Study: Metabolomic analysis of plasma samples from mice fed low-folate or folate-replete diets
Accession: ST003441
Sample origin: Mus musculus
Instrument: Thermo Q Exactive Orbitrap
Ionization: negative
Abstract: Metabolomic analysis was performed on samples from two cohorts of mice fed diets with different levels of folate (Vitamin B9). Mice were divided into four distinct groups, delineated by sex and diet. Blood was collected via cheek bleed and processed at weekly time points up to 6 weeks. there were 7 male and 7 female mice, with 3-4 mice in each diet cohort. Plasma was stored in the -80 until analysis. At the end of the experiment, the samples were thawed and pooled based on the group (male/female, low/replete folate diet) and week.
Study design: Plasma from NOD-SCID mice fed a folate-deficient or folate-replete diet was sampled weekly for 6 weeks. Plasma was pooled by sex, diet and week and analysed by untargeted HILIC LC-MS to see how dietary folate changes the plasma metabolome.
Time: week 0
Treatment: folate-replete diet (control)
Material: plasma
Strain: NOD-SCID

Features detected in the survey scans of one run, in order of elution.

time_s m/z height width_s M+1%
563 173.046 1.6e5 44 -
563 564.999 1.1e5 16 -
563 417.061 1.0e5 9 -
563 482.093 8.6e4 10 -
563 127.007 8.3e4 16 -
563 607.108 7.7e4 7 -
563 124.016 7.5e4 10 -
563 175.025 6.8e4 20 -
563 174.017 6.3e4 9 -
563 355.125 4.9e4 12 -
563 93.019 4.5e4 39 -
563 419.997 4.4e4 15 -
565 485.026 8.1e4 13 -
565 668.032 6.7e4 14 -
565 433.975 6.1e4 13 -
565 357.940 4.5e4 20 -
565 105.019 4.2e4 21 -
565 122.025 4.0e4 24 -
566 121.030 4.4e5 283 -
566 304.071 3.7e5 19 -
566 87.045 2.7e5 16 -
566 486.023 2.5e5 16 23
566 273.000 2.5e5 19 -
566 218.067 1.3e5 13 -
566 896.083 9.9e4 12 -
566 123.057 7.0e4 35 -
567 165.020 4.4e5 22 12
567 374.038 9.6e4 9 -
567 311.110 7.7e4 12 -
567 585.127 7.5e4 12 -
567 336.142 5.7e4 8 -
567 313.120 5.4e4 9 -
567 95.025 5.0e4 28 -
568 124.012 4.9e5 16 9
568 124.003 4.5e5 10 -
568 521.034 4.0e5 13 12
568 624.069 2.3e5 10 -
568 124.044 2.1e5 15 -
568 749.087 1.9e5 8 -
568 874.102 1.2e5 7 -
568 92.022 8.9e4 14 -
568 461.157 7.2e4 13 -
568 558.990 5.4e4 10 -
568 626.064 5.2e4 8 -
568 398.004 4.2e4 13 -
569 341.110 5.0e5 12 16
569 125.005 2.2e5 16 -
569 123.972 1.7e5 6 -
569 771.068 1.7e5 9 -
569 543.017 1.7e5 15 -
569 396.007 1.4e5 13 -
569 646.051 1.3e5 13 -
569 408.045 9.5e4 14 -
569 124.023 9.0e4 12 -
569 182.965 8.7e4 174 -
569 121.066 8.0e4 14 -
569 773.063 7.6e4 9 -
569 298.973 6.0e4 18 -
569 259.057 5.9e4 10 -
569 751.082 5.7e4 6 -
569 158.127 5.3e4 56 -
569 648.047 4.6e4 9 -
569 289.002 4.4e4 9 -
570 113.036 3.0e5 13 -
570 225.796 2.3e5 69 -
570 199.007 1.9e5 12 -
570 165.056 1.6e5 14 -
570 396.020 9.9e4 12 -
570 124.045 9.8e4 14 -
570 119.050 9.7e4 13 -
570 793.049 7.9e4 13 -
570 257.078 7.0e4 12 -
570 391.103 6.2e4 12 -
570 918.062 5.9e4 8 -
570 537.007 5.5e4 9 -
570 409.100 5.3e4 25 -
570 587.130 5.2e4 8 -
570 135.045 5.1e4 43 -
570 253.057 5.0e4 19 -
570 123.997 4.1e4 13 -
572 223.799 4.1e5 77 -
572 401.947 1.4e5 14 -
572 479.924 1.3e5 14 -
572 411.984 7.7e4 13 -
572 187.062 7.3e4 63 -
572 123.991 6.4e4 14 -
572 478.928 5.1e4 9 -
572 184.962 4.4e4 11 -
572 298.048 4.1e4 7 -
573 200.015 2.1e5 13 -
573 272.008 1.2e5 20 -
573 115.004 1.1e5 15 -
573 122.505 9.6e4 5 -
573 227.794 7.6e4 60 -
573 293.082 7.2e4 12 -
573 153.028 4.4e4 13 -
574 127.898 1.9e5 85 -
574 164.000 1.4e5 19 -
574 266.089 9.0e4 11 -
574 299.970 7.3e4 18 -
574 218.011 4.5e4 14 -
574 261.110 4.0e4 11 -
575 221.801 3.1e5 62 -
575 392.010 2.2e5 12 -
575 278.043 1.3e5 14 -
575 202.120 1.1e5 21 -
575 206.011 6.4e4 16 -
575 496.956 4.1e4 11 -
576 419.958 9.4e4 15 -
576 310.997 5.9e4 12 -
576 176.826 4.3e4 12 -
576 214.811 4.1e4 11 -
576 227.093 3.9e4 32 -
577 170.834 5.1e5 13 7
577 168.837 3.4e5 12 -
577 846.594 2.0e5 247 -
577 266.995 1.3e5 12 -
577 174.829 1.1e5 12 -
577 220.808 8.6e4 11 -
577 218.812 7.9e4 12 -
577 170.046 7.0e4 15 -
577 313.052 6.4e4 15 -
577 314.041 6.2e4 23 -
579 114.020 3.9e5 5 -
579 212.835 2.2e5 131 -
579 145.051 2.1e5 12 -
579 222.044 1.4e5 11 -
579 193.051 1.2e5 19 -
579 453.928 8.5e4 21 -
579 218.807 5.6e4 12 -
579 215.812 4.8e4 9 -
579 252.052 4.5e4 11 -
579 170.083 4.3e4 68 -
580 225.100 1.8e5 11 -
580 99.045 9.8e4 14 -
580 301.059 8.4e4 11 -
580 144.067 6.8e4 13 -
580 216.811 6.4e4 12 -
580 219.809 4.2e4 8 -
580 303.019 4.1e4 9 -
581 265.020 8.3e4 11 -
581 355.126 7.6e4 12 -
581 162.961 5.1e4 8 -
581 207.037 4.8e4 15 -
581 821.577 4.1e4 14 -
582 299.025 9.5e4 16 -
582 199.073 9.4e4 12 -
582 155.947 7.0e4 19 -
582 166.030 5.6e4 11 -
582 209.935 5.3e4 13 -
582 313.114 5.2e4 11 -
583 324.094 2.5e5 11 18
583 286.912 2.1e5 16 -
583 319.028 1.4e5 14 -
583 239.066 1.1e5 11 -
583 292.892 9.9e4 14 -
583 377.003 9.8e4 15 -
583 86.025 7.4e4 12 -
583 597.602 7.4e4 13 96
583 193.036 6.6e4 26 -
584 204.052 1.9e5 11 -
584 272.087 1.6e5 9 -
584 288.909 1.1e5 14 -
584 310.903 7.8e4 13 -
584 261.073 7.1e4 11 -
584 159.067 4.7e4 80 -
584 155.072 4.1e4 53 -
586 896.910 4.1e5 19 98
586 251.032 2.1e5 9 -
586 329.031 1.3e5 9 -
586 216.831 9.6e4 111 -
586 161.057 9.0e4 16 -
586 234.922 7.3e4 12 -
586 243.063 6.7e4 14 -
586 281.087 4.8e4 9 -
587 231.060 4.5e5 7 8
587 237.125 2.5e5 94 16
587 210.932 2.1e5 20 -
587 235.067 1.8e5 6 -
587 355.979 1.8e5 8 -
587 194.906 1.4e5 68 -
587 144.028 1.1e5 8 -
587 148.062 9.4e4 9 -
587 377.087 9.3e4 11 -
587 337.968 8.9e4 9 -
587 307.115 7.3e4 22 -
587 165.093 6.9e4 72 -
587 182.013 6.3e4 8 -
587 253.042 5.9e4 5 -
587 308.043 5.6e4 12 -
587 255.040 4.4e4 9 -
587 598.270 4.4e4 21 -
587 268.902 4.3e4 13 -
588 166.018 5.0e5 11 -
588 282.008 2.2e5 9 -
588 265.083 2.2e5 11 -
588 288.106 1.7e5 9 -
588 233.925 1.1e5 15 -
588 175.062 1.0e5 13 -
588 239.141 1.0e5 94 -
588 238.040 9.5e4 9 -
588 279.000 9.5e4 8 -
588 446.153 8.1e4 8 -
588 218.067 6.7e4 12 -
588 217.072 6.0e4 19 -
588 72.009 5.9e4 9 -
588 236.106 5.2e4 21 -
588 292.085 4.9e4 8 -
588 243.071 4.7e4 7 -
588 104.039 4.7e4 7 -
588 104.032 4.4e4 7 -
588 907.899 4.2e4 13 -
589 293.176 3.2e5 85 20
589 382.101 1.9e5 9 -
589 77.029 1.1e5 8 -
589 191.057 1.1e5 35 -
589 238.109 1.1e5 87 -
589 262.057 8.8e4 8 -
589 447.094 8.5e4 16 -
589 189.041 7.7e4 27 -
589 279.998 6.7e4 8 -
589 142.999 6.5e4 9 -
589 176.057 6.1e4 12 -
589 236.031 6.0e4 8 -
589 173.093 5.4e4 9 -
589 465.992 4.5e4 6 -
589 208.010 4.3e4 8 -
589 284.991 4.1e4 8 -
589 127.040 4.0e4 65 -
590 242.997 5.1e5 26 11
590 139.007 3.9e5 46 -
590 340.068 1.6e5 12 25
590 157.051 1.1e5 69 -
590 898.413 7.6e4 14 -
590 337.078 6.9e4 13 -
590 844.576 5.1e4 59 -
590 234.062 4.9e4 13 -
590 273.071 4.9e4 5 -
590 323.096 4.6e4 6 -
591 266.067 4.9e5 9 25
591 200.057 4.7e5 9 11
591 301.114 1.5e5 8 -
591 271.058 8.1e4 9 -
591 404.003 8.0e4 12 -
591 240.019 5.0e4 8 -
591 488.163 4.8e4 12 -
591 342.140 4.2e4 14 -
593 397.989 1.1e5 11 -
593 162.077 9.1e4 11 -
593 320.012 7.0e4 12 -
593 326.026 6.2e4 12 -
593 293.043 5.6e4 9 -
593 354.153 5.0e4 12 -
593 371.099 4.6e4 8 -
593 294.994 4.1e4 6 -
594 168.028 2.5e5 12 -
594 299.104 1.5e5 12 -
594 315.082 7.6e4 8 -
594 211.098 4.4e4 43 -
594 208.021 4.2e4 12 -
595 151.057 4.8e5 11 -
595 147.043 3.8e5 11 -
595 343.124 3.7e5 9 12
595 102.056 2.9e5 12 -
595 107.067 2.2e5 9 -
595 321.086 1.7e5 13 -
595 371.120 1.7e5 9 -
595 321.096 1.4e5 7 -
595 131.078 1.2e5 7 -
595 131.088 1.2e5 11 -
595 329.125 8.9e4 46 -
595 213.100 7.7e4 12 -
595 151.063 7.3e4 8 -
595 133.046 7.1e4 11 -
595 321.142 6.6e4 7 -
595 327.110 6.0e4 8 -
595 217.036 5.3e4 25 -
595 129.033 4.9e4 9 -
595 568.199 4.6e4 7 -
595 374.051 4.2e4 9 -
595 167.108 3.9e4 64 -
596 247.094 4.9e5 9 10
596 348.054 4.4e5 13 11
596 214.833 2.5e5 113 -
596 177.041 2.5e5 19 -
596 257.126 2.3e5 12 14
596 385.177 2.2e5 11 -
596 306.077 2.2e5 38 -
596 365.106 1.9e5 11 -
596 132.080 1.5e5 9 -
596 355.068 7.7e4 18 -
596 182.059 6.9e4 18 -
596 562.184 6.1e4 8 -
596 494.176 6.0e4 11 -
596 343.077 5.3e4 8 -
596 269.076 4.7e4 11 -
597 349.138 3.6e5 9 -
597 568.246 1.8e5 8 -
597 393.149 1.6e5 12 -
597 516.206 1.4e5 13 31
597 157.062 1.4e5 12 -
597 175.086 1.2e5 11 -
597 387.142 1.1e5 8 -
597 174.081 9.1e4 8 -
597 356.040 7.4e4 12 -
597 582.255 6.3e4 9 -
597 327.156 6.1e4 9 -
597 242.079 5.1e4 11 -
597 174.049 4.6e4 11 -
597 518.163 4.5e4 7 -
597 221.183 4.0e4 61 -
599 130.051 4.9e5 12 6
599 185.057 2.3e5 11 -
599 260.089 1.0e5 11 -
599 212.045 9.7e4 13 -
599 408.021 7.4e4 12 -
599 546.249 6.2e4 7 -
599 230.046 6.1e4 11 -
599 175.038 5.3e4 8 -
599 239.116 4.4e4 7 -
600 283.105 3.0e5 11 13
600 236.063 2.0e5 14 -
600 426.032 9.9e4 14 -
600 203.068 8.0e4 9 -
600 178.060 5.6e4 12 -
600 214.069 4.9e4 12 -
600 307.081 4.0e4 26 -
600 252.019 3.9e4 11 -
600 267.012 3.9e4 9 -
601 300.050 2.3e5 11 13
601 125.025 8.6e4 12 -
601 116.929 6.1e4 78 -
601 155.035 5.7e4 15 -
601 363.133 5.0e4 14 -
601 305.087 4.5e4 8 -
601 379.122 4.2e4 7 -
601 409.123 4.0e4 6 -
601 84.009 3.9e4 107 -
602 187.025 3.9e5 11 10
602 302.035 6.9e4 14 -
602 357.140 6.2e4 5 -
602 329.109 6.1e4 9 -
602 183.103 4.2e4 65 -
603 142.051 3.5e5 6 -
603 186.041 2.1e5 11 -
603 334.119 1.9e5 7 -
603 251.079 9.3e4 9 -
603 356.101 7.7e4 7 -
604 92.048 4.2e5 11 -
604 115.004 1.1e5 20 -
604 133.028 9.0e4 12 -
606 136.038 3.6e5 11 -
606 115.040 3.4e5 14 6
606 119.017 2.3e5 11 -
606 297.071 2.2e5 8 -
606 388.984 1.8e5 11 -
606 182.044 1.1e5 9 -
606 311.007 8.1e4 9 -
606 78.959 6.4e4 5 -
606 383.974 6.1e4 11 -
606 320.092 5.0e4 5 -
606 174.997 4.6e4 8 -
606 328.982 4.2e4 13 -
607 159.023 4.7e5 9 -
607 292.061 1.4e5 8 -
607 154.012 1.4e5 9 -
607 119.030 1.2e5 11 -
607 136.044 1.1e5 9 -
607 479.158 1.1e5 12 -
607 139.045 1.0e5 11 -
607 331.037 8.2e4 8 -
607 243.063 7.6e4 8 -
607 624.149 7.5e4 21 37
607 503.162 7.5e4 23 -
607 269.090 5.4e4 18 -
607 225.052 4.2e4 13 -
608 199.016 1.4e5 9 -
608 264.987 4.0e4 11 -
608 474.147 4.0e4 7 -
608 309.081 3.9e4 38 -
609 304.014 1.1e5 11 -
609 100.041 9.1e4 12 -
609 156.031 7.8e4 20 -
610 229.012 4.3e5 11 -
610 326.962 2.4e5 11 -
610 248.984 2.2e5 9 -
610 212.963 1.3e5 11 -
610 240.001 7.0e4 14 -
610 154.999 6.4e4 11 -
610 79.957 4.7e4 25 -
610 286.003 4.7e4 13 -
610 334.948 4.3e4 8 -
611 192.989 1.5e5 11 -
611 264.041 1.3e5 9 -
611 205.072 1.1e5 12 -
611 404.939 6.3e4 12 -
611 211.002 5.9e4 12 -
611 254.034 4.6e4 11 -
611 298.047 4.2e4 44 -
613 268.087 2.4e5 11 -
